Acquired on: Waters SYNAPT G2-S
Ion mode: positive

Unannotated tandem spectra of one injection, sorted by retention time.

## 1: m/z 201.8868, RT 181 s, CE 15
167.9211 (68)
165.9229 (60)
159.0587 (100)
145.9140 (39)
145.1077 (58)
144.8685 (39)
140.9531 (47)
130.9052 (68)
119.0869 (74)
118.9382 (39)
115.0548 (61)

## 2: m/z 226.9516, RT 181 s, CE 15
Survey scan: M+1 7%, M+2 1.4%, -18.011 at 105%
210.9884 (8)
194.9578 (9)
190.9293 (6)
172.9230 (6)
168.9284 (7)
167.9191 (23)
162.9326 (13)
156.8934 (15)
151.9041 (5)
150.9154 (21)
150.9057 (5)
149.9076 (100)
148.9379 (13)
147.8712 (12)
142.0847 (7)
140.8935 (7)
134.8757 (7)
133.9051 (13)
133.1270 (6)
132.9047 (21)
130.9001 (6)
115.0528 (6)

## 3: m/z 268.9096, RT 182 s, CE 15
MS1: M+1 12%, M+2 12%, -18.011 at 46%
255.1709 (88)
227.8936 (65)
226.9281 (47)
212.8771 (41)
210.8835 (67)
209.8753 (49)
207.9002 (51)
203.0632 (61)
202.9094 (100)
186.0007 (49)
185.8561 (45)
175.8678 (55)
173.8703 (53)
165.9988 (47)
158.9707 (69)
155.8964 (75)
153.9894 (47)
138.9073 (43)
130.9114 (47)
128.8963 (84)
122.0459 (80)
118.9365 (73)

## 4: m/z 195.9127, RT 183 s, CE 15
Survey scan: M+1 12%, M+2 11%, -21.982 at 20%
192.8701 (50)
169.0349 (100)
167.0947 (83)
162.9411 (67)
152.0644 (50)
140.9563 (56)
139.8903 (94)
138.9673 (56)
138.9623 (75)
136.0456 (53)
132.9061 (94)
120.9547 (86)
114.9508 (39)

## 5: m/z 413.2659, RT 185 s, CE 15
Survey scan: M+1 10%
373.1675 (91)
356.7914 (61)
353.8254 (50)
311.7909 (50)
309.8004 (67)
304.7895 (70)
304.7610 (80)
299.8060 (65)
298.8065 (50)
295.1886 (50)
293.7556 (57)
288.8301 (100)
278.9122 (65)
263.7787 (57)
247.7955 (70)
229.7984 (52)
218.8783 (50)
214.9196 (85)
186.9229 (52)
164.9390 (49)
145.9316 (48)
144.1398 (52)

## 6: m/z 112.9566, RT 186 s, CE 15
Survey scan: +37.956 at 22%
112.1889 (100)

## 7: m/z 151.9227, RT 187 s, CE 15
135.0280 (97)
134.0975 (100)

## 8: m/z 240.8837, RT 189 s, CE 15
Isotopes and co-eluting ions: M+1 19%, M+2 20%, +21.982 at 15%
227.0687 (100)
215.8881 (54)
204.8875 (36)
199.8596 (54)
197.1070 (85)
192.9277 (49)
188.9114 (36)
184.8955 (77)
179.9250 (46)
176.9094 (46)
175.8616 (51)
172.8630 (38)
170.9427 (49)
162.9133 (77)
151.9810 (41)
151.9172 (74)
149.9093 (36)
147.9133 (59)
141.9230 (38)
132.9022 (64)
126.9176 (38)
118.9200 (61)

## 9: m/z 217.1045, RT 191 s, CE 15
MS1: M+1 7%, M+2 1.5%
217.1006 (48)
201.8362 (38)
201.0499 (58)
196.9187 (56)
177.0362 (100)
176.0634 (35)
175.0886 (71)
157.8978 (40)
156.8864 (50)
149.9106 (60)
145.0430 (33)
134.9424 (85)
134.8934 (38)
130.9277 (94)
130.9106 (40)
128.9148 (35)
128.9061 (29)
128.0556 (56)
120.9544 (54)
113.8860 (37)
113.1411 (60)
108.0446 (29)

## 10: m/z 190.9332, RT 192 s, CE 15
172.8689 (31)
168.9186 (15)
154.9755 (58)
150.9615 (24)
150.9182 (16)
150.9133 (18)
148.9220 (21)
146.0758 (17)
142.9659 (22)
140.9807 (35)
138.9080 (16)
135.0448 (69)
132.9054 (60)
131.9119 (15)
120.0799 (14)
119.1441 (32)
108.0516 (19)
107.0525 (28)
107.0483 (100)
104.9584 (56)

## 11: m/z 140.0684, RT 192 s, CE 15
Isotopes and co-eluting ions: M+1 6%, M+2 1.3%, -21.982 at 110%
105.4826 (100)

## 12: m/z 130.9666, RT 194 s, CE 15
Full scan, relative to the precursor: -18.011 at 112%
101.8864 (100)

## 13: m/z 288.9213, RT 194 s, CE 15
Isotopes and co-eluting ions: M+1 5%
274.9478 (47)
274.9170 (55)
270.7521 (55)
254.9269 (47)
252.8940 (62)
250.8400 (40)
233.9012 (53)
229.8710 (56)
216.9437 (68)
216.0392 (40)
212.8720 (100)
205.9327 (51)
202.8965 (91)
195.0524 (57)
189.8767 (43)
171.8593 (60)
159.9309 (52)
159.0558 (55)
158.8631 (47)
156.8939 (49)
141.0711 (64)
116.9358 (69)

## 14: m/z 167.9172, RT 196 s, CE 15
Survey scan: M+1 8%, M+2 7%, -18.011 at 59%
157.0884 (100)
134.9455 (58)
120.9774 (68)
116.9357 (68)

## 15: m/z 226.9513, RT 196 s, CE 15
211.1237 (15)
208.9449 (20)
208.9387 (18)
193.9810 (30)
185.9268 (18)
180.0943 (12)
174.8457 (15)
173.0798 (11)
172.9201 (15)
167.9150 (40)
156.8924 (25)
155.8851 (11)
151.9134 (12)
150.9181 (20)
150.9139 (48)
150.1609 (11)
149.9083 (100)
135.0549 (22)
132.9065 (73)
132.1008 (22)
127.8671 (11)
116.8932 (12)

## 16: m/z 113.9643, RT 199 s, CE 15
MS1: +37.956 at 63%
106.0093 (25)
103.5054 (100)

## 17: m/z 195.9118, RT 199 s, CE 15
174.9141 (92)
165.0538 (55)
156.9688 (37)
152.0616 (87)
151.9229 (25)
140.9608 (39)
140.1304 (28)
138.9674 (51)
132.9055 (62)
120.9574 (100)
120.9517 (66)
107.0479 (30)
106.9534 (27)

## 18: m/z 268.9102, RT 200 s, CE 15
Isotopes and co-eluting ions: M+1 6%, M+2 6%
251.8688 (37)
242.1143 (37)
233.8632 (30)
230.9159 (100)
217.0973 (38)
216.8837 (38)
210.8834 (71)
208.1227 (29)
198.9277 (38)
192.9003 (34)
192.8720 (59)
189.0525 (36)
180.0538 (36)
174.8999 (34)
139.9635 (26)
134.0216 (41)
132.9039 (29)
127.8965 (26)
127.8877 (38)
126.9197 (32)
121.0506 (45)
114.9467 (26)

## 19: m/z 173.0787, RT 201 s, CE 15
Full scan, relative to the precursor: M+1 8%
156.9738 (41)
156.9632 (100)
143.0740 (63)
133.0492 (46)
131.0864 (30)
125.9365 (43)
114.9543 (45)
112.9734 (35)
112.9561 (98)

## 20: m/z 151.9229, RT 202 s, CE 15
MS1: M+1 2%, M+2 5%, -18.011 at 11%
135.6815 (100)
130.2407 (88)
113.9640 (55)
112.2498 (49)
103.8746 (95)

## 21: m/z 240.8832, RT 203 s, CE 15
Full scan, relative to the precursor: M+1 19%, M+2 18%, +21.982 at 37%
199.8547 (46)
191.0259 (65)
183.8866 (51)
181.8503 (38)
179.0596 (49)
168.9260 (54)
167.8723 (95)
162.9491 (59)
161.8992 (100)
154.9047 (49)
151.9242 (41)
149.9096 (57)
147.0820 (43)
140.9287 (41)
136.9035 (49)
135.1007 (81)
100.9126 (38)

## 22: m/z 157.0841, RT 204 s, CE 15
139.9532 (97)
131.1727 (73)
130.0712 (100)

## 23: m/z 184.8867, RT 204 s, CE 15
173.0801 (100)
170.9945 (67)
152.9093 (61)
122.9713 (76)
122.9561 (97)
116.0536 (79)
106.9817 (48)
102.9303 (64)
100.0787 (85)

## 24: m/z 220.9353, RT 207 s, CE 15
207.0297 (20)
204.0894 (21)
182.9837 (37)
182.0920 (34)
178.0759 (48)
178.0624 (25)
164.9095 (34)
163.0777 (44)
158.9268 (27)
151.9241 (75)
149.0617 (56)
140.9582 (34)
133.9123 (100)
131.9147 (20)
120.9553 (30)
115.0587 (20)
111.8950 (46)

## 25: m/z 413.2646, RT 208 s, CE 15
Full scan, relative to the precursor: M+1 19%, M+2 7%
413.2672 (46)
386.7816 (95)
376.0257 (48)
354.9237 (39)
345.1387 (54)
339.8325 (87)
338.2755 (62)
324.8686 (44)
319.7913 (48)
316.8289 (66)
311.8394 (43)
311.8331 (52)
308.7708 (59)
305.0928 (43)
283.8033 (41)
277.8365 (39)
265.8022 (52)
249.8354 (100)
238.8713 (38)
233.8568 (64)
204.8343 (66)
170.9317 (39)

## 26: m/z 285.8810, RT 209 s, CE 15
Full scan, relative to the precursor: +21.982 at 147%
250.8962 (24)
247.8797 (15)
245.8972 (16)
229.8770 (22)
229.8689 (15)
228.8746 (18)
209.8957 (21)
209.8835 (31)
209.8773 (50)
209.8721 (100)
209.8651 (54)
204.9345 (19)
198.9274 (18)
193.1167 (15)
192.8686 (22)
174.0140 (14)
172.8645 (24)
158.9622 (19)
144.8676 (34)
142.8719 (33)
129.0592 (23)
113.8813 (15)

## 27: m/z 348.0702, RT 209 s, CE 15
311.8350 (14)
309.7988 (17)
306.7903 (11)
292.7999 (16)
290.2339 (9)
267.8402 (10)
267.8317 (20)
266.8365 (15)
266.8290 (10)
257.8492 (18)
250.9678 (11)
247.8753 (9)
222.8418 (33)
205.8347 (17)
204.8364 (100)
158.9308 (12)
151.9180 (9)
137.0699 (15)
136.0630 (18)
136.0591 (22)
131.8828 (10)
111.0140 (10)

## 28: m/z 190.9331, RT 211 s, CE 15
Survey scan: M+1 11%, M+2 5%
175.9221 (42)
166.1454 (24)
166.0707 (14)
150.9130 (23)
149.9254 (15)
135.0441 (38)
134.9455 (12)
132.9034 (63)
132.0444 (19)
130.9176 (22)
107.0756 (24)
107.0499 (100)

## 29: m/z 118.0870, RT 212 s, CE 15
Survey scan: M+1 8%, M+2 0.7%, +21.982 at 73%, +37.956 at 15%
116.1102 (100)

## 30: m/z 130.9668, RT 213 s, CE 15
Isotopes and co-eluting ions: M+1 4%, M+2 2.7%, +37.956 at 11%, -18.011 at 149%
122.7125 (62)
118.0517 (100)
